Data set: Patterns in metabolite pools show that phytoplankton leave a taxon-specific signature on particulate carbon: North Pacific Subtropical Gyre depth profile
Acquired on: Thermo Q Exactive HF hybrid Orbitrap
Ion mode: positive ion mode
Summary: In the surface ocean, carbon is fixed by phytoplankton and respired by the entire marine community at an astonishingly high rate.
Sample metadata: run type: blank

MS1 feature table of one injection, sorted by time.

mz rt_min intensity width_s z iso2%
394.208 5.17 1.4e5 3 1 -
528.302 5.17 9.6e4 2 1 -
197.020 5.18 5.3e4 5 - -
205.047 5.21 1.9e5 3 - -
123.046 5.22 8.2e4 5 - -
141.047 5.23 2.0e5 2 - -
287.149 5.23 7.8e4 2 - -
528.302 5.24 6.9e4 3 - -
111.021 5.24 4.5e5 2 - -
156.991 5.25 2.4e5 7 - -
396.223 5.26 5.3e4 3 - -
417.176 5.27 1.5e5 9 - -
418.177 5.27 8.6e4 5 - -
452.213 5.27 6.7e4 9 - -
156.991 5.27 2.9e5 1 - -
382.150 5.27 8.2e4 4 - -
533.224 5.27 6.5e4 18 - -
155.991 5.29 1.6e5 265 - -
296.604 5.29 6.3e4 9 - -
419.192 5.29 6.4e4 9 - -
141.047 5.30 5.5e5 1 - -
96.045 5.30 4.7e5 1 - -
126.055 5.30 4.3e5 2 - -
104.071 5.30 3.6e5 1 - -
113.060 5.30 3.3e5 1 - -
99.045 5.30 3.2e5 1 - -
112.076 5.30 2.8e5 1 - -
231.116 5.30 2.3e5 1 - -
98.061 5.30 2.1e5 1 - -
128.071 5.30 1.9e5 1 - -
116.107 5.30 1.7e5 1 - -
144.102 5.30 1.6e5 1 - -
118.087 5.30 1.5e5 1 - -
124.040 5.30 1.5e5 1 - -
142.086 5.30 1.5e5 2 - -
143.034 5.30 1.3e5 1 - -
144.066 5.30 1.2e5 1 - -
185.041 5.30 1.0e5 4 - -
113.024 5.30 8.0e4 2 - -
138.055 5.30 7.1e4 2 - -
157.086 5.30 7.0e4 11 - -
202.144 5.30 6.8e4 3 - -
156.138 5.30 6.7e4 2 - -
158.118 5.30 6.4e4 2 - -
131.071 5.30 5.7e4 4 - -
184.133 5.30 5.7e4 2 - -
122.060 5.30 5.6e4 5 - -
125.060 5.30 5.3e4 5 - -
168.123 5.30 5.0e4 1 - -
172.133 5.30 4.9e4 22 - -
156.991 5.30 4.0e5 2 - -
304.088 5.30 8.3e4 8 - -
570.277 5.31 5.3e5 9 1 -
401.181 5.31 3.0e5 8 1 -
575.232 5.31 1.8e5 9 - -
436.218 5.31 1.7e5 8 1 -
167.999 5.31 1.2e5 345 - -
215.980 5.31 9.5e4 112 - -
477.197 5.31 9.1e4 8 - -
449.202 5.31 7.1e4 6 - -
109.524 5.31 6.0e4 15 - -
480.281 5.31 2.1e5 5 1 -
466.229 5.31 1.0e5 9 1 -
472.276 5.31 9.1e4 2 - -
417.212 5.31 8.7e4 10 - -
441.174 5.31 7.6e4 9 - -
433.207 5.31 6.9e4 10 - -
359.170 5.31 6.3e4 5 - -
452.250 5.31 6.2e4 6 - -
249.586 5.31 6.1e4 7 - -
471.185 5.31 4.6e4 11 - -
457.205 5.32 6.7e4 7 - -
296.102 5.33 2.3e5 8 - -
576.235 5.33 5.5e4 9 - -
598.308 5.33 7.0e4 7 - -
464.250 5.33 5.2e4 8 - -
200.991 5.33 4.8e4 9 - -
149.060 5.34 1.8e5 3 - -
150.085 5.34 1.7e5 4 - -
211.097 5.34 1.1e5 3 - -
553.250 5.34 4.9e5 9 1 6
156.991 5.34 3.4e5 2 - -
233.079 5.34 2.2e5 3 - -
217.105 5.34 7.4e4 60 - -
324.601 5.34 7.1e4 8 - -
478.265 5.34 6.2e4 3 - -
105.034 5.34 5.1e4 3 - -
422.239 5.34 5.0e4 3 - -
431.192 5.35 1.4e5 16 1 -
316.615 5.35 8.8e4 9 - -
123.046 5.36 1.0e5 8 - -
404.228 5.37 2.2e5 4 1 -
341.160 5.37 1.2e5 4 1 -
381.152 5.37 8.2e4 5 - -
376.197 5.37 6.5e4 4 - -
197.020 5.38 8.4e4 18 - -
141.047 5.39 5.3e5 1 - -
156.991 5.39 5.2e5 3 - -
151.092 5.39 3.7e5 3 - -
127.039 5.39 3.3e5 1 - -
